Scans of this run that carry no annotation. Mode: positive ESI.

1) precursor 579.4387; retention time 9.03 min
164.080 80
235.126 86
236.131 70
237.110 150
239.240 77
254.000 61
299.117 70
301.134 63
301.211 1000
302.210 122
302.747 51
303.154 65
304.217 73
305.244 73
307.190 91
334.246 65
413.291 89
493.979 68
501.336 65
512.787 68
561.406 77
571.473 44
576.388 66
577.348 73
577.402 56
579.431 806

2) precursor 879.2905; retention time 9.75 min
116.052 91
158.971 82
172.114 198
173.117 51
226.954 143
268.026 57
287.025 45
288.933 47
306.895 47
320.865 57
369.077 58
397.153 48
471.104 1000
471.173 47
472.107 287
472.840 43
473.101 588
474.104 53
475.100 83
481.828 48
507.294 45
518.831 49
572.838 51
611.621 43
732.236 55
747.769 46
779.620 54
877.446 43

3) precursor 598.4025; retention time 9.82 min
158.966 605
165.117 407
226.952 523
227.954 407
243.938 442
247.107 465
294.928 442
342.247 581
362.922 942
375.872 442
430.914 686
459.795 616
464.887 454
482.749 454
510.333 558
531.069 465
548.842 454
551.227 442
551.765 628
564.139 477
579.104 454
581.362 558
587.425 454
587.902 512
595.363 488
595.844 419
595.936 419
596.443 1000

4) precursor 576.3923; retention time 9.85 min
161.131 667
226.943 363
235.129 580
288.916 609
294.938 537
301.202 609
320.180 638
371.152 638
419.011 681
424.791 725
442.371 652
442.872 1000
481.137 580
498.918 870
503.803 769
543.363 580
547.006 580
573.394 884
574.392 754

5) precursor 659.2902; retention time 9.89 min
142.124 76
252.875 77
306.828 63
337.108 63
357.006 62
456.217 62
483.207 177
495.258 65
500.227 66
511.237 65
520.273 65
531.859 65
536.224 63
537.226 67
581.257 63
584.278 80
599.262 184
600.264 247
601.280 102
603.292 77
609.255 141
619.282 122
627.256 149
628.263 85
631.238 67
641.275 116
642.280 86
659.282 1000

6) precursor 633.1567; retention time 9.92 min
158.963 30
226.952 60
294.933 19
362.926 83
421.243 15
426.907 13
430.913 56
459.214 14
477.216 17
485.234 25
498.898 21
501.844 13
549.276 29
559.270 151
560.270 34
566.886 13
575.251 14
577.265 17
578.276 24
587.265 31
588.272 17
598.398 14
605.261 14
619.286 90
624.436 13
631.429 25
631.513 15
633.149 1000

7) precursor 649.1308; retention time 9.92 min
71.963 474
107.963 433
158.963 371
203.096 433
226.948 1000
231.091 402
306.895 443
320.865 402
326.335 423
328.096 412
362.916 423
363.178 433
430.935 474
431.923 392
447.889 412
454.816 536
464.120 412
491.805 423
515.757 423
515.907 454
521.218 526
538.790 423
592.725 402
597.897 412
603.814 381
614.859 392
631.633 433
647.605 381

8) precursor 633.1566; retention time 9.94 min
158.965 20
226.951 117
227.949 18
277.178 20
291.207 21
294.941 31
305.166 34
358.340 20
362.926 145
414.295 21
430.915 113
432.910 19
450.818 21
473.232 23
485.229 29
486.205 40
498.893 21
549.284 24
559.270 48
566.888 26
577.290 21
586.857 19
587.266 53
598.400 29
619.292 87
631.294 19
631.440 60
633.149 1000

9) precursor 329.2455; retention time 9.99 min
109.104 43
121.096 40
158.963 68
159.969 44
193.154 37
206.185 41
212.164 50
214.883 43
219.925 44
220.226 43
229.137 55
249.110 44
267.261 66
268.269 37
285.279 141
286.281 82
289.153 49
303.281 44
304.292 42
314.169 33
327.174 62
327.213 35
327.342 134
327.386 33
329.242 1000

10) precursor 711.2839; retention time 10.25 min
158.958 43
199.074 55
226.949 117
252.876 44
370.248 45
382.761 48
442.873 40
447.894 41
511.206 44
519.747 40
539.247 47
556.831 51
561.274 50
634.262 43
640.997 40
643.286 1000
643.398 52
644.294 407
645.296 151
650.815 40
665.273 299
665.377 45
666.268 169
667.269 60
677.465 43

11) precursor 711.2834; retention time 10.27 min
284.105 53
362.928 41
406.224 71
537.866 56
595.835 46
621.316 47
633.239 63
643.286 1000
643.958 41
644.289 396
645.295 131
665.269 148
665.430 49
666.277 68
678.439 44
683.275 47
683.311 42
684.279 44
708.496 49

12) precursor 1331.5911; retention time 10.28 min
166.080 78
329.243 64
430.901 68
437.879 81
442.882 62
492.900 71
498.886 73
621.295 87
634.242 92
637.313 62
643.287 1000
644.291 305
645.286 179
660.273 62
665.273 218
666.271 144
667.283 87
701.257 62
711.272 219
712.267 90
713.310 62
716.423 90
838.579 65
910.706 68
1140.295 70
1263.576 74
1263.675 65
1264.571 95

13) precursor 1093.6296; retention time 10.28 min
621.306 1000
622.309 383
623.313 113
643.283 83
644.290 79

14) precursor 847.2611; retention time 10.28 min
220.942 86
226.951 240
231.081 101
243.951 107
420.777 86
495.304 79
566.886 79
619.304 92
626.795 84
643.284 1000
643.354 146
644.039 79
644.288 361
645.843 86
658.783 90
665.273 127
666.287 131
683.291 109
704.851 90
711.274 208
712.283 109
764.830 97
777.568 103
784.498 86
796.796 79
808.001 105
842.607 84
845.556 79

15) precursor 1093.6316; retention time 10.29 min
226.951 107
620.294 58
621.305 1000
622.308 402
623.308 143
643.287 110
659.257 68

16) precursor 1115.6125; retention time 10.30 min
226.948 355
294.939 60
320.864 72
329.239 76
362.927 78
430.914 118
437.154 70
451.375 145
456.846 72
498.905 70
516.181 94
621.305 205
621.479 104
622.302 52
643.286 1000
644.291 478
661.290 88
661.812 74
678.750 72
688.260 62
705.206 80
838.802 70
858.183 76
966.257 80
983.346 86

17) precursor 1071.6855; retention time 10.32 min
301.175 69
308.888 76
320.853 76
324.902 64
336.936 64
362.927 115
426.130 59
430.909 64
454.836 77
456.843 133
466.210 61
524.825 74
593.824 63
643.292 1000
643.437 59
644.209 68
644.294 453
645.296 110
646.601 59
686.237 63
745.782 77
778.834 96
864.773 64
877.703 61
896.060 74
958.236 76
1027.698 59
1068.849 68

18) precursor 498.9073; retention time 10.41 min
158.961 111
226.951 1000
227.951 63
294.941 104
320.868 40
362.922 160
430.910 43
495.562 60
496.302 119
497.275 56
497.306 107

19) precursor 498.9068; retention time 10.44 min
158.964 164
226.951 1000
227.958 111
320.860 42
362.925 292
388.852 64
395.188 52
430.908 129
431.939 44
467.282 57
495.295 42
495.564 138
496.308 90
496.574 71
497.310 63
497.371 53

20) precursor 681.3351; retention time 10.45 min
153.091 94
226.950 322
227.955 92
255.280 90
347.782 97
447.932 114
492.203 97
492.241 107
493.256 159
495.254 92
502.226 127
521.285 238
524.842 92
565.281 217
566.293 99
579.297 140
580.011 92
580.303 94
588.773 103
592.265 124
593.301 275
594.318 373
612.729 99
621.289 150
643.290 159
679.358 116
679.451 103
681.327 1000

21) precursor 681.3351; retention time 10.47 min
59.043 82
226.949 115
448.258 94
493.260 161
494.258 133
508.271 80
520.126 112
520.277 107
521.292 178
565.274 82
565.340 126
567.292 80
579.289 215
590.415 79
592.266 94
593.321 121
593.397 101
594.316 259
595.318 152
596.208 86
604.283 135
607.281 96
618.219 86
635.291 103
644.282 108
677.454 80
679.369 93
681.328 1000

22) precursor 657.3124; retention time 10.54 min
184.885 11
226.952 14
230.928 10
233.192 10
252.873 25
270.993 12
320.858 17
321.961 9
342.941 11
344.790 9
424.879 10
435.928 9
456.841 22
469.201 15
493.020 10
498.898 10
524.824 21
539.244 14
540.244 14
541.279 14
542.256 11
584.264 9
585.288 13
586.302 13
627.350 10
641.855 11
655.001 10
657.307 1000

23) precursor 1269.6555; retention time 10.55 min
249.114 52
317.664 55
364.933 55
397.229 55
437.159 53
450.683 57
490.862 60
498.908 56
513.266 64
634.329 99
635.322 1000
636.324 451
637.333 149
643.310 53
657.303 87
680.287 59
689.319 53
796.758 53
799.738 66
804.265 57
847.781 53
898.698 57
1135.718 53
1136.704 73
1137.751 78
1183.341 53
1213.228 65
1231.851 59

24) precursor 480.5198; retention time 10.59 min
102.091 686
116.110 981
144.931 726
158.961 823
228.231 1000
243.938 784
244.894 960
256.261 784
257.271 941
268.256 706
477.272 726
478.274 745
478.404 706

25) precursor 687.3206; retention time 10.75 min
139.035 86
158.960 122
159.983 88
226.951 345
252.875 108
265.185 94
282.076 88
430.915 124
484.769 82
489.120 92
509.194 150
510.193 82
527.208 180
528.219 82
541.224 140
542.228 238
581.252 160
599.256 124
600.255 166
609.249 122
614.246 96
641.277 166
642.277 251
643.283 337
644.285 126
667.472 144
685.431 339
687.314 1000

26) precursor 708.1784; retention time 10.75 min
175.957 72
226.948 134
231.133 80
242.901 83
254.844 67
312.822 71
366.927 87
371.161 72
372.092 76
437.149 71
438.153 80
445.869 71
469.922 74
515.883 82
568.876 69
569.403 118
570.369 82
572.732 72
572.813 74
587.796 72
605.874 78
610.405 76
643.298 71
672.923 98
705.405 65
705.474 92
705.801 74
708.173 1000

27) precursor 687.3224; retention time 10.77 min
158.963 45
226.952 72
369.020 30
509.192 57
523.202 38
525.229 35
527.203 193
528.207 115
542.227 182
543.232 58
554.227 50
559.257 83
581.255 60
588.275 57
598.232 31
599.255 41
600.262 30
601.270 37
610.803 30
619.296 37
634.733 31
641.273 41
642.281 230
643.288 186
644.290 129
645.300 44
685.427 38
687.315 1000

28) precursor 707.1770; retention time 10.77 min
95.118 85
105.067 80
158.963 82
159.963 74
226.950 278
254.880 76
301.174 74
306.898 74
405.915 83
422.162 67
430.917 85
431.904 65
437.137 67
498.893 114
528.545 80
569.372 123
570.381 149
603.281 65
607.326 93
645.762 67
674.293 82
683.316 71
688.565 73
703.287 71
704.370 65
705.471 118
705.543 83
707.169 1000

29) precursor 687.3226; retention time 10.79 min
106.954 34
158.960 36
184.885 20
226.949 45
362.918 39
382.343 21
429.076 19
481.197 20
485.231 20
510.206 50
527.205 97
537.221 20
539.158 20
541.222 29
542.223 138
543.222 27
557.243 19
559.263 23
573.251 20
601.199 20
615.292 19
641.268 31
642.276 64
643.291 88
644.289 33
684.668 20
685.432 52
687.313 1000

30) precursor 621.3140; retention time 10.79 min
184.890 38
226.950 56
303.837 33
311.296 34
431.926 37
447.208 48
450.225 34
459.221 33
460.228 104
461.226 52
472.903 35
473.234 43
493.257 54
505.210 37
507.255 40
514.888 48
519.248 40
533.245 42
533.288 43
540.346 37
548.267 37
561.281 283
562.285 167
584.374 40
593.270 72
593.312 46
593.322 55
621.305 1000

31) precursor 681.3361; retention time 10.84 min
226.950 18
503.243 93
504.250 30
549.284 78
550.289 38
565.272 13
575.270 32
593.275 256
594.278 96
595.279 27
603.259 12
607.286 17
635.283 45
636.289 17
681.329 1000

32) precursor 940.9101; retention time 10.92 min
158.963 180
200.955 96
226.950 489
294.941 91
295.120 115
332.901 96
336.922 83
352.829 89
352.893 98
362.936 176
388.851 96
392.987 104
421.149 83
430.910 156
440.510 85
488.900 100
498.895 100
522.595 1000
523.599 363
524.610 120
534.069 89
566.888 98
573.228 96
642.494 96
817.986 91
871.747 85
878.636 87
916.233 102

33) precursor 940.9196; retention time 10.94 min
119.011 113
135.056 104
158.968 173
203.192 88
216.924 136
226.949 509
352.900 96
362.920 129
388.835 96
430.903 111
480.208 90
482.828 90
522.594 1000
523.469 94
523.599 586
524.599 261
559.403 86
596.825 83
634.878 129
636.875 88
641.273 88
696.584 90
702.864 88
770.837 134
785.827 83
847.385 86
860.284 109
874.222 88

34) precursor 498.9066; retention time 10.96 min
158.964 164
226.951 1000
227.958 111
294.939 65
320.865 48
362.925 256
388.853 49
495.570 88
496.564 80
496.825 43

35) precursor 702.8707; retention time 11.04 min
158.963 261
178.892 79
226.950 839
251.122 88
253.306 86
283.228 77
362.927 191
430.912 1000
431.919 182
465.206 83
492.265 83
498.899 265
508.192 98
510.190 225
538.259 81
541.219 137
541.710 79
555.237 92
559.260 101
566.888 159
599.256 101
599.363 109
621.247 79
653.938 83
656.303 84
658.317 90
700.752 114
701.332 531

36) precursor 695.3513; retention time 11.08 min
158.962 30
226.950 71
294.937 31
362.936 40
420.884 38
422.877 27
503.241 68
504.244 41
505.245 30
540.237 34
548.260 30
549.282 50
550.288 36
575.264 26
591.974 29
593.276 237
594.278 122
598.253 40
623.331 35
625.237 32
635.226 55
649.299 42
650.301 28
692.465 32
693.245 630
695.344 1000

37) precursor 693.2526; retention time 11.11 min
107.963 21
158.962 31
226.949 66
383.142 15
420.885 31
430.908 31
503.244 16
504.254 15
549.287 36
556.864 17
575.255 27
576.271 20
593.274 106
594.281 30
598.251 22
599.260 16
614.283 21
633.227 54
634.225 45
635.303 26
636.221 27
650.306 21
657.276 16
658.268 15
675.235 40
690.778 37
691.468 39
693.245 1000

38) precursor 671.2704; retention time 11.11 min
226.952 315
268.120 71
362.924 78
457.200 78
493.185 77
507.189 87
520.180 71
520.211 77
521.208 77
539.217 74
547.188 67
549.222 105
566.877 135
585.240 94
587.255 93
593.231 543
594.237 347
595.226 249
596.247 146
610.231 90
621.223 284
622.229 173
624.228 93
653.251 612
654.253 154
655.249 74
656.265 69
671.264 1000

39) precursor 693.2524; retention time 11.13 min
226.950 400
227.955 40
281.902 40
362.924 75
420.878 97
422.885 53
442.284 49
442.916 61
456.936 42
487.876 44
547.238 44
549.294 58
556.767 47
556.844 46
563.379 49
566.984 41
575.262 41
593.267 91
594.271 96
635.225 65
650.315 42
689.521 40
689.651 62
690.609 51
690.779 79
691.462 124
691.638 74
693.245 1000

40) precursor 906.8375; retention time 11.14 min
158.964 211
167.126 65
226.951 1000
294.937 109
296.950 64
314.822 67
321.096 82
339.070 70
357.191 65
362.925 307
363.929 67
430.911 261
441.313 69
456.834 82
476.873 70
498.903 126
558.806 75
566.901 119
634.878 228
636.881 79
637.911 74
702.872 169
770.852 276
771.846 87
773.352 70
838.850 85
843.427 72
848.023 74

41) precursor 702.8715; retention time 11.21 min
153.049 92
158.961 487
159.963 107
226.950 1000
227.959 81
228.955 100
242.923 81
294.937 77
301.206 92
322.295 75
327.684 105
362.926 477
362.980 96
430.912 874
432.928 92
433.044 94
498.905 160
499.372 81
566.892 175
569.909 109
631.372 77
633.059 85
675.311 85
683.253 105
686.623 96
701.219 81
701.259 126
701.365 115

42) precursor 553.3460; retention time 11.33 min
441.216 212
442.226 67
497.276 1000
498.283 383
499.283 74
550.627 53

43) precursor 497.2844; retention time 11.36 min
90.978 62
136.103 55
156.145 48
158.966 80
226.950 1000
227.951 136
228.956 50
254.276 62
271.322 55
294.204 70
309.259 66
316.221 54
362.926 133
427.128 61
430.918 84
442.806 61
453.788 54
453.957 54
457.144 62
494.563 620
495.383 52
495.569 257
497.278 219

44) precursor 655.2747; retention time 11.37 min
123.095 78
158.961 76
226.944 126
235.128 75
318.863 76
362.927 111
414.711 91
447.901 108
459.219 91
481.177 102
486.234 110
494.190 132
539.177 294
559.266 204
561.279 176
567.205 76
568.208 85
571.822 88
580.206 88
595.244 1000
596.248 204
597.241 300
598.243 161
619.298 123
620.295 93
627.239 148
651.996 175
652.480 218

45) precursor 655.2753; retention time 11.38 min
226.948 73
283.123 18
362.926 18
461.234 21
467.195 20
486.238 21
494.184 25
496.189 18
507.203 18
554.215 17
559.272 36
560.270 27
591.256 21
591.292 18
593.305 23
595.245 148
596.251 89
597.239 54
598.243 27
603.945 17
620.296 42
627.231 20
628.234 38
651.483 53
651.989 40
652.503 40
652.993 22
655.267 1000

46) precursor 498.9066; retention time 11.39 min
90.977 54
158.964 185
159.973 86
160.967 64
226.950 1000
227.950 118
227.990 79
229.086 80
252.879 57
270.317 59
294.931 129
295.941 56
318.867 57
320.864 56
353.106 56
362.918 172
363.929 85
388.846 86
427.347 67
431.923 56
457.314 57
458.127 68
495.575 65
496.309 178
496.566 92
496.818 57
497.280 118
497.328 83

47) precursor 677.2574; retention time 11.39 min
95.083 78
146.118 154
154.973 61
158.969 57
200.950 56
226.954 195
318.338 58
404.901 75
448.120 70
457.242 65
486.223 57
487.238 57
503.160 59
526.203 61
540.796 58
559.263 124
560.275 99
575.298 79
587.245 72
592.825 61
593.256 63
594.290 74
619.287 88
620.277 59
621.294 70
641.268 66
675.423 322
677.248 1000

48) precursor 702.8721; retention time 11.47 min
119.002 42
158.963 219
226.951 952
294.939 66
320.725 43
362.925 382
363.939 43
430.914 1000
431.914 149
459.213 49
465.235 42
498.901 226
499.907 75
518.270 45
561.180 41
566.886 213
569.358 50
620.279 42
622.315 53
634.871 122
639.199 63
640.196 81
641.200 88
642.201 45
651.864 52
699.216 142
700.220 246
701.217 688

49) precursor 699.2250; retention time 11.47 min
153.032 76
158.963 303
159.974 90
226.950 609
242.923 86
294.940 135
362.927 238
430.912 1000
460.235 90
467.737 103
487.242 85
489.201 85
490.878 79
498.901 247
534.267 88
538.136 133
566.889 195
583.140 135
585.175 90
620.299 171
628.391 79
632.553 94
634.880 128
639.193 209
640.198 169
641.190 223
642.197 77
643.197 94

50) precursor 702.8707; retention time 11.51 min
158.905 90
158.962 675
226.950 924
228.954 88
294.938 301
362.926 231
430.707 90
430.913 1000
431.169 90
431.912 86
437.162 92
461.247 100
498.905 415
500.899 100
519.229 110
566.140 100
566.888 497
620.298 184
625.320 90
634.881 161
639.211 102
641.192 168
642.192 155
647.371 98
699.224 112
699.493 86
700.219 127
701.213 388

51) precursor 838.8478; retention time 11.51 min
158.960 270
173.080 61
226.952 1000
227.955 77
283.146 65
294.928 70
299.010 75
319.283 67
359.874 60
362.926 131
367.888 63
416.322 65
430.911 321
445.218 75
467.517 73
498.894 193
515.734 68
535.256 80
566.887 473
567.890 68
568.909 72
634.879 128
702.862 239
703.866 63
705.854 82
754.745 68
769.514 84
770.854 135

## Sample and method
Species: Cyanobacteria
Mass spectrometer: maXis
Study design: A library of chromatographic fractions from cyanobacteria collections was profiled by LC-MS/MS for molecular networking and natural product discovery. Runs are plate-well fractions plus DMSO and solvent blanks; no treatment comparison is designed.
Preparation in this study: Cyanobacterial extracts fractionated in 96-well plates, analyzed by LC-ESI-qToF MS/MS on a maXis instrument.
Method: LC-ESI-qToF MS/MS, maXis
Data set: Cyanobacteria
